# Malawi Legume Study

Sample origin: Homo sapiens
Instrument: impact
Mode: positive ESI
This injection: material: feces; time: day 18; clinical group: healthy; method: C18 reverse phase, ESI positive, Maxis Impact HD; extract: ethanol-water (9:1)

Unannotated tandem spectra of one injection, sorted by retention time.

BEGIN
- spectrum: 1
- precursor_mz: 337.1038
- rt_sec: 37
ProductMz	relative abundance
106.046	3.4
107.046	8.1
114.037	3.2
119.092	3.2
121.057	4.4
126.035	3.4
128.052	4.6
131.014	3.4
133.026	4.2
136.074	2.9
143.061	7.2
146.056	3.5
160.040	11.7
163.084	3.7
164.021	3.7
174.057	5.0
189.070	74.2
191.086	3.5
218.180	3.2
220.097	3.4
222.164	3.4
233.017	3.2
244.013	4.6
250.832	3.1
277.105	7.9
305.088	4.2
305.130	3.9
323.044	4.5
323.105	96.9
323.813	3.0
326.270	4.9
330.067	4.2
331.215	5.6
335.118	4.6
335.215	5.7
337.103	100.0
END

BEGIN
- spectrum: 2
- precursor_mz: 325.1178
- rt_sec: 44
ProductMz	relative abundance
107.047	5.0
160.044	3.8
173.163	10.1
174.052	100.0
175.057	8.9
189.069	29.4
190.075	2.5
191.084	3.2
192.061	6.6
277.102	3.6
295.105	3.8
305.098	4.3
323.104	27.8
END

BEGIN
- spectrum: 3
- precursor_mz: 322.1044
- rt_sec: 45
ProductMz	relative abundance
77.041	3.7
98.063	3.8
100.039	6.0
107.048	10.1
108.053	4.3
113.028	6.7
115.051	3.5
117.965	3.6
128.053	23.4
133.027	15.7
147.058	3.5
152.025	3.4
152.070	5.5
153.082	3.6
160.043	15.9
173.165	8.0
174.017	4.3
174.054	40.5
180.050	3.4
189.069	100.0
190.066	11.9
191.081	12.2
192.063	3.7
203.090	3.7
206.005	3.4
209.131	4.4
222.064	3.8
226.038	4.3
226.154	3.5
229.062	3.7
232.087	4.5
245.068	4.1
277.103	12.2
280.062	3.4
295.105	3.5
305.093	8.4
END

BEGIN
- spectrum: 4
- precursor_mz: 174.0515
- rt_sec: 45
ProductMz	relative abundance
85.066	3.1
114.094	2.5
150.013	3.0
156.138	100.0
157.142	12.3
174.051	20.8
END

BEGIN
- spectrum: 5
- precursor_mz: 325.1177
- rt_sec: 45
ProductMz	relative abundance
107.051	3.1
128.055	5.6
133.028	12.5
136.075	3.9
156.136	2.3
160.045	6.4
173.166	7.0
174.052	100.0
175.056	9.5
189.068	38.2
190.072	6.3
191.067	2.6
192.064	5.0
201.066	2.0
208.012	2.3
275.121	2.2
277.103	3.2
295.106	4.3
297.127	4.0
305.095	4.4
323.105	29.2
END

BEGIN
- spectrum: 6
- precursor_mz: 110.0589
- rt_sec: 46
ProductMz	relative abundance
80.051	8.8
87.006	14.2
88.003	3.7
93.037	8.6
94.034	4.9
96.009	29.9
99.013	5.6
105.014	5.4
110.059	100.0
END

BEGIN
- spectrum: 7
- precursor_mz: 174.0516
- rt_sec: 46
ProductMz	relative abundance
78.064	2.8
85.064	6.7
102.095	5.0
114.092	8.0
125.052	2.1
150.013	6.7
156.012	2.2
156.104	2.1
156.138	100.0
157.143	14.2
160.047	2.8
174.053	38.9
END

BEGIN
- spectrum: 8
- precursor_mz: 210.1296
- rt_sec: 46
ProductMz	relative abundance
84.961	24.4
120.981	24.4
123.070	43.0
152.070	87.2
157.017	32.6
160.114	34.9
181.910	18.6
193.128	36.1
206.994	20.9
210.129	100.0
END

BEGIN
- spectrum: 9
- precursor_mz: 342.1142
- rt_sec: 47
ProductMz	relative abundance
107.049	22.0
114.035	6.2
121.066	3.2
122.060	3.7
126.033	2.7
128.056	3.6
136.078	2.6
143.063	7.5
146.061	2.8
160.042	15.1
161.042	2.3
163.089	7.0
164.068	2.8
164.090	2.1
174.059	5.4
189.069	74.9
190.071	11.5
191.080	6.9
199.057	3.4
201.071	3.3
208.052	2.5
229.065	13.4
231.064	2.7
243.112	3.0
259.096	2.0
277.098	3.4
295.111	7.9
296.115	2.3
305.097	4.5
323.106	100.0
324.109	30.0
325.104	13.8
340.128	8.8
342.112	3.2
END

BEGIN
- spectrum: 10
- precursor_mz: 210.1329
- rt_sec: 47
ProductMz	relative abundance
123.042	41.4
125.978	42.9
151.000	28.6
152.072	54.3
159.998	34.3
160.061	38.6
168.071	32.9
170.047	58.6
175.119	34.3
186.963	38.6
189.051	32.9
191.021	30.0
198.044	48.6
200.985	32.9
210.129	100.0
END

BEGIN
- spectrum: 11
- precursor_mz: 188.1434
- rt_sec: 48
ProductMz	relative abundance
84.956	12.3
86.094	22.2
113.103	16.3
114.974	10.8
125.962	12.8
128.105	22.7
131.118	29.1
141.995	7.9
142.965	9.8
145.133	100.0
145.926	10.3
146.141	18.7
158.997	8.9
160.037	10.8
163.939	30.0
169.044	15.3
176.000	9.4
177.025	15.3
181.950	52.2
END

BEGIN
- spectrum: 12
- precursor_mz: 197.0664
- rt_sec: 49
ProductMz	relative abundance
84.958	2.5
85.067	3.4
89.039	2.8
105.032	2.3
112.084	9.5
125.003	3.6
136.930	4.0
136.976	3.3
140.046	23.3
146.027	3.6
158.004	5.2
158.057	6.1
174.975	3.8
176.012	3.2
178.134	2.1
179.071	2.8
185.074	3.4
192.995	2.6
195.067	4.9
197.066	100.0
END
